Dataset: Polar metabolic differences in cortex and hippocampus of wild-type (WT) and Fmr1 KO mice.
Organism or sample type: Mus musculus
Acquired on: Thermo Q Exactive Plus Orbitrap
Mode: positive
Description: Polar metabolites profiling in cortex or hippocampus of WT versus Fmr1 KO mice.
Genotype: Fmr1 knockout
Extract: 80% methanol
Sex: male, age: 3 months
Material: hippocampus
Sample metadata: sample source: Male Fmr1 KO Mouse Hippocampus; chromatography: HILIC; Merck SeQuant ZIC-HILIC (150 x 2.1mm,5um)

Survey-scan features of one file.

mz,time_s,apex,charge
176.038,275,5.7e4,-
127.123,275,4.8e4,-
210.134,275,4.0e4,-
217.118,277,2.5e5,-
324.091,277,1.4e5,-
246.153,277,7.7e4,-
261.121,277,5.2e4,-
333.176,277,5.0e4,-
124.040,277,4.5e4,-
346.160,277,4.3e4,-
198.112,277,4.2e4,-
323.095,277,3.4e4,-
72.081,278,4.6e5,-
115.087,278,2.9e5,-
172.112,278,2.7e5,-
131.064,278,1.4e5,-
178.119,278,1.0e5,-
114.079,278,8.0e4,-
113.071,278,7.6e4,-
186.113,278,7.4e4,-
369.149,278,6.3e4,-
255.206,278,5.6e4,-
300.147,278,4.2e4,-
115.073,278,4.0e4,-
184.097,280,5.5e5,-
246.114,280,1.8e5,-
215.139,280,1.0e5,-
234.185,280,6.5e4,-
116.034,280,5.7e4,-
182.190,280,5.2e4,-
278.247,280,4.5e4,-
157.170,281,2.5e5,-
258.074,281,1.8e5,-
297.242,281,6.1e4,-
139.075,281,5.2e4,-
941.972,281,5.2e4,-
220.104,281,5.2e4,-
119.086,282,5.4e5,-
178.053,282,1.8e5,-
120.075,282,1.2e5,-
86.072,282,1.1e5,-
156.138,282,7.6e4,-
165.076,282,5.9e4,-
290.269,282,5.7e4,-
312.362,282,5.6e4,-
143.082,282,5.4e4,-
164.092,282,5.2e4,-
187.144,282,5.2e4,-
250.180,282,4.3e4,-
343.295,282,3.6e4,-
86.061,284,5.2e5,-
72.081,284,4.3e5,-
227.125,284,3.9e5,-
325.154,284,1.7e5,-
136.048,284,1.5e5,-
300.779,284,8.0e4,-
174.112,284,7.5e4,-
97.992,284,6.3e4,-
223.950,284,6.3e4,-
109.076,284,6.3e4,-
100.040,284,5.4e4,-
172.146,284,5.2e4,-
115.063,285,4.6e5,-
530.529,285,3.9e5,-
103.956,285,3.8e5,-
144.066,285,2.8e5,-
114.055,285,1.8e5,-
212.105,285,1.0e5,-
85.051,285,7.5e4,-
172.080,285,6.5e4,-
236.164,285,5.7e4,-
166.078,287,1.6e5,-
237.164,287,1.6e5,-
222.149,287,7.9e4,-
159.065,287,7.4e4,-
122.071,287,6.4e4,-
237.196,287,6.2e4,-
210.112,287,6.1e4,-
258.243,287,5.7e4,-
81.070,287,5.6e4,-
222.112,287,5.4e4,-
255.232,287,4.4e4,-
120.076,288,1.7e5,-
114.074,288,6.2e4,-
150.055,288,6.0e4,-
209.069,288,5.7e4,-
119.086,290,4.7e5,1
276.180,290,2.8e5,-
232.154,290,2.6e5,-
168.069,290,2.6e5,-
372.077,290,1.8e5,-
314.269,290,6.6e4,-
136.086,290,6.3e4,-
286.237,290,5.9e4,-
124.112,290,5.1e4,-
174.149,290,4.5e4,-
138.055,291,2.4e5,-
138.103,291,1.1e5,-
213.094,291,1.0e5,-
373.321,291,9.3e4,-
227.139,291,8.4e4,-
231.170,291,7.4e4,-
118.082,291,7.0e4,-
226.024,291,5.9e4,-
225.196,291,5.7e4,-
159.149,291,5.5e4,-
169.097,291,5.2e4,-
127.050,291,4.3e4,-
223.096,291,4.2e4,-
368.142,291,3.7e4,-
149.060,293,5.4e5,1
131.049,293,5.2e5,1
107.049,293,3.5e5,-
210.050,293,2.3e5,-
298.114,293,1.6e5,-
93.070,293,1.4e5,-
167.083,293,1.4e5,-
117.102,293,1.3e5,-
454.119,293,1.1e5,-
276.126,293,9.7e4,-
178.035,293,8.6e4,-
404.217,293,7.2e4,-
226.082,293,6.4e4,-
215.048,293,6.4e4,-
126.055,293,5.6e4,-
121.065,293,5.4e4,-
148.076,293,5.3e4,-
163.042,293,4.9e4,-
142.069,294,2.8e5,-
267.058,294,2.4e5,-
203.103,294,2.2e5,-
102.047,294,1.3e5,-
784.733,294,8.6e4,-
181.053,294,8.3e4,-
156.077,294,7.5e4,-
449.009,294,7.4e4,-
77.039,294,7.0e4,-
478.146,294,5.1e4,-
362.085,294,4.2e4,-
138.055,295,2.8e5,-
132.066,295,1.6e5,-
271.143,295,1.5e5,-
190.086,295,1.1e5,-
159.084,295,1.1e5,-
146.118,295,1.1e5,-
120.087,295,9.2e4,-
105.070,295,7.4e4,-
79.055,295,7.0e4,-
144.081,295,6.7e4,-
215.103,295,5.8e4,-
192.102,295,5.8e4,-
72.081,297,4.9e5,-
103.956,297,4.5e5,-
190.107,297,3.6e5,-
530.529,297,3.2e5,-
168.069,297,2.8e5,-
94.066,297,1.3e5,-
213.138,297,8.9e4,-
133.076,297,8.7e4,-
284.295,297,7.7e4,-
213.123,297,5.3e4,-
138.043,298,3.4e5,-
212.087,298,1.4e5,-
121.078,298,1.2e5,-
140.071,298,1.0e5,-
784.400,298,8.5e4,-
371.032,298,7.5e4,-
141.091,298,6.1e4,-
330.073,298,5.7e4,-
305.014,298,5.0e4,-
252.145,298,5.0e4,-
316.102,298,4.6e4,-
420.331,298,4.6e4,-
239.212,298,3.6e4,-
302.124,300,3.9e5,1
105.954,300,1.7e5,-
193.095,300,1.5e5,-
245.077,300,1.3e5,-
129.048,300,9.7e4,-
186.076,300,9.2e4,-
202.014,300,9.1e4,-
204.087,300,6.7e4,-
283.128,300,6.7e4,-
99.092,300,6.6e4,-
468.065,300,5.8e4,-
187.107,300,4.5e4,-
206.067,300,4.0e4,-
143.118,301,2.4e5,-
210.196,301,1.9e5,-
131.064,301,1.6e5,-
101.108,301,1.4e5,-
200.143,301,1.1e5,-
159.075,301,1.0e5,-
533.110,301,7.7e4,-
118.091,301,7.7e4,-
261.121,301,6.6e4,-
123.081,301,6.3e4,-
334.113,301,5.3e4,-
124.076,301,5.2e4,-
127.062,301,3.7e4,-
